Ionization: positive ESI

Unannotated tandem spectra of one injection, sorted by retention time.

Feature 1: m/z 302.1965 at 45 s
102.0902/9; 151.0388/6; 159.0847/8; 185.0826/18; 186.0888/27; 204.0314/14; 210.0997/6; 219.0437/6; 221.0614/100; 222.0605/11
223.0571/51; 224.0602/10; 283.0677/8; 302.1982/66

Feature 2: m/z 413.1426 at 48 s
121.0580/8; 157.0946/9; 197.0597/9; 215.0655/8; 225.0824/10; 225.1131/19; 227.0904/8; 231.0750/10; 239.1284/15; 244.0446/14
282.1451/11; 293.1205/8; 366.8763/9; 413.1388/100

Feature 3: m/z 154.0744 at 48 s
90.0628/7; 109.1040/7; 110.0230/7; 112.0520/9; 113.9642/7; 114.0435/8; 127.0491/10; 127.0718/8; 130.0292/10; 141.0682/13
144.0297/8; 148.0357/7; 150.9881/7; 154.0764/100

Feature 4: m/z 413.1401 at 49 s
127.0354/9; 133.0500/14; 173.0605/9; 200.0898/13; 211.1560/10; 225.1240/10; 235.0249/10; 240.0610/9; 251.0905/10; 253.0988/11
267.0659/9; 393.1411/11; 397.1251/14; 413.1405/100

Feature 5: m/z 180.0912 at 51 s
83.0866/2; 118.0469/4; 125.0945/2; 143.1099/3; 162.0819/32; 171.0861/100; 180.0915/37

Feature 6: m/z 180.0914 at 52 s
100.0375/4; 107.0892/4; 109.0452/6; 135.0184/5; 142.0659/8; 143.1102/9; 144.0611/7; 150.0632/4; 162.0810/18; 165.1032/5
169.9863/6; 171.0852/100; 178.1360/4; 180.0919/38

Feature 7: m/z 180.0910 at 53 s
96.0323/4; 98.9755/4; 107.0876/6; 118.0454/8; 135.0582/7; 143.1104/11; 151.0652/4; 161.0972/4; 162.0789/15; 169.0840/5
171.0858/100; 173.0799/8; 174.9441/5; 180.0890/47

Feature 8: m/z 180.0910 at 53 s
107.0872/3; 109.0388/5; 125.0585/2; 125.0972/7; 135.0556/4; 143.1122/3; 151.0711/6; 153.0107/3; 162.0801/15; 168.0488/2
169.0389/3; 171.0860/100; 177.0529/2; 180.0907/49

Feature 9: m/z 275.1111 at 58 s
85.0289/3; 143.0770/3; 146.9700/3; 152.9538/3; 161.1001/3; 183.0636/3; 197.0965/2; 223.1367/2; 230.1399/3; 256.1700/4
258.1664/5; 259.1081/3; 259.1279/3; 275.1113/100

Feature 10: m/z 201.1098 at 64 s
87.0449/6; 105.0675/10; 109.0577/9; 118.0467/8; 139.0488/6; 141.0512/6; 149.0528/9; 156.1295/7; 168.0098/7; 182.0460/6
182.0965/6; 182.1230/8; 183.1115/6; 201.1105/100

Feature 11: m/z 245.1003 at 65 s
84.0804/6; 86.0994/8; 126.1018/6; 137.1004/6; 164.1483/7; 169.0886/8; 180.0892/8; 183.0472/12; 185.0878/8; 187.0993/8
193.1374/7; 200.0626/11; 203.0420/8; 245.1020/100

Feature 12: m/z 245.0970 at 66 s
95.0109/6; 129.0920/10; 148.1245/7; 160.0716/8; 182.0525/10; 191.0492/9; 193.1261/9; 211.0773/7; 218.0781/9; 219.0268/7
227.1676/7; 229.1059/7; 229.1529/9; 245.0984/100

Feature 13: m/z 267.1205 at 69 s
99.0445/8; 114.0851/7; 138.9255/9; 177.9562/7; 192.1254/11; 205.0110/7; 222.0807/7; 222.1614/12; 223.1486/12; 225.1276/9
237.0330/9; 249.9728/8; 265.1495/9; 267.1214/100

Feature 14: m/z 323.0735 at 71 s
83.0528/8; 124.0910/8; 166.0827/7; 183.1017/9; 185.0430/16; 203.0461/14; 262.0613/9; 270.1006/8; 280.1790/12; 303.1389/47
304.1476/11; 310.2258/10; 321.1501/100; 323.0716/47

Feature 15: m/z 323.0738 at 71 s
161.0163/8; 174.0612/7; 175.0608/9; 185.0413/23; 225.1242/7; 242.1375/8; 249.0640/13; 263.1386/11; 269.0930/8; 299.0932/11
303.1400/51; 304.1373/8; 321.1524/100; 323.0773/54

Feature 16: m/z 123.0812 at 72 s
84.0083/5; 95.0847/25; 105.0286/5; 105.0749/8; 123.0808/100

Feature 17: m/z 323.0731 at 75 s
147.0747/11; 157.1034/10; 160.0731/10; 161.0049/9; 163.1176/14; 181.0837/12; 185.0476/19; 212.0491/11; 221.1207/11; 224.0970/9
279.1361/12; 303.1420/17; 321.1532/100; 323.0772/69

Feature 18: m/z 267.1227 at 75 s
79.0530/9; 98.9738/9; 99.0436/15; 149.0934/8; 179.1318/8; 189.1119/8; 191.0768/13; 192.0079/13; 209.1150/11; 211.0884/10
228.0814/10; 237.1159/9; 257.1086/9; 267.1209/100

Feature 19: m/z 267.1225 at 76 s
154.9898/6; 161.0867/6; 177.0086/5; 181.0250/7; 181.0463/7; 183.0696/5; 183.0988/7; 199.0234/8; 219.0340/6; 221.0137/5
247.0110/10; 249.1226/8; 257.0471/5; 267.1224/100

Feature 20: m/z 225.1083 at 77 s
111.9701/3; 126.0549/4; 147.1173/2; 151.0729/3; 151.1127/3; 170.0416/2; 183.0983/3; 200.0914/2; 207.1010/3; 209.1798/3
210.0617/3; 213.0749/2; 223.0987/5; 225.1108/100

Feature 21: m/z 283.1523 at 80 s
87.0453/8; 124.0484/11; 134.0655/9; 140.0621/8; 142.0595/8; 155.0753/8; 156.0759/9; 163.0050/7; 202.0672/7; 220.1067/7
234.0606/9; 241.1173/8; 267.1126/8; 283.1528/100

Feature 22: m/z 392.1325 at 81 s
112.0373/10; 123.0475/15; 139.0383/10; 151.0337/45; 161.0988/10; 162.0891/10; 165.0524/16; 177.0499/9; 223.1048/9; 231.0671/15
257.0792/9; 285.0745/11; 303.0854/100; 304.0843/12

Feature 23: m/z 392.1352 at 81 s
139.0420/6; 147.0440/14; 151.0394/48; 163.0385/7; 173.0579/5; 175.0419/8; 181.0477/10; 187.0346/6; 207.0625/6; 230.1500/7
239.0928/6; 285.0771/16; 303.0861/100; 304.0903/9

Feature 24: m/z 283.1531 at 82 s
124.0405/6; 142.1177/9; 154.0407/7; 175.0771/8; 181.0349/6; 213.0938/9; 219.1133/9; 220.0622/7; 223.0953/8; 231.1536/10
236.1052/8; 237.0300/9; 247.1020/6; 283.1507/100

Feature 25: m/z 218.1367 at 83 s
86.0610/3; 93.0689/5; 109.0627/3; 125.0644/5; 137.0967/6; 141.0609/4; 155.0335/3; 155.1073/7; 165.0919/10; 183.1026/100
184.1092/10; 191.0772/4; 199.1246/6; 201.1104/11

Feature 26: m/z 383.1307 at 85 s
177.0513/6; 183.0935/6; 209.0801/10; 210.1302/6; 220.0714/11; 222.0155/6; 223.0947/82; 263.0746/10; 265.0418/6; 284.1784/8
288.1223/6; 373.1824/6; 375.2326/8; 383.1349/100

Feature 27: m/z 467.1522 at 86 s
136.9313/9; 139.0418/9; 199.0225/8; 223.0936/9; 224.0922/8; 225.1148/17; 250.0092/8; 250.1220/8; 265.1094/15; 267.1182/28
298.1648/8; 324.9800/9; 392.0377/8; 467.1533/100

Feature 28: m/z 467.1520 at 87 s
183.1036/13; 210.0581/11; 223.0986/28; 225.1155/22; 265.1111/18; 266.1036/11; 267.1237/41; 269.0998/10; 269.1375/12; 291.0908/10
304.0929/19; 332.1063/11; 465.1539/10; 467.1551/100

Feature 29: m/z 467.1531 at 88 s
185.0730/8; 209.0573/6; 223.0932/17; 225.0421/7; 225.1094/10; 265.1006/6; 267.1219/23; 267.1622/16; 269.1495/8; 273.0097/9
283.1631/6; 413.0807/6; 464.7271/6; 467.1542/100

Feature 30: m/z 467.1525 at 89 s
136.9323/7; 189.0826/6; 215.0647/7; 223.0952/17; 225.1089/7; 239.0573/9; 251.1299/6; 267.1174/19; 267.1545/7; 304.1107/7
317.0744/7; 331.0378/6; 464.1703/7; 467.1495/100
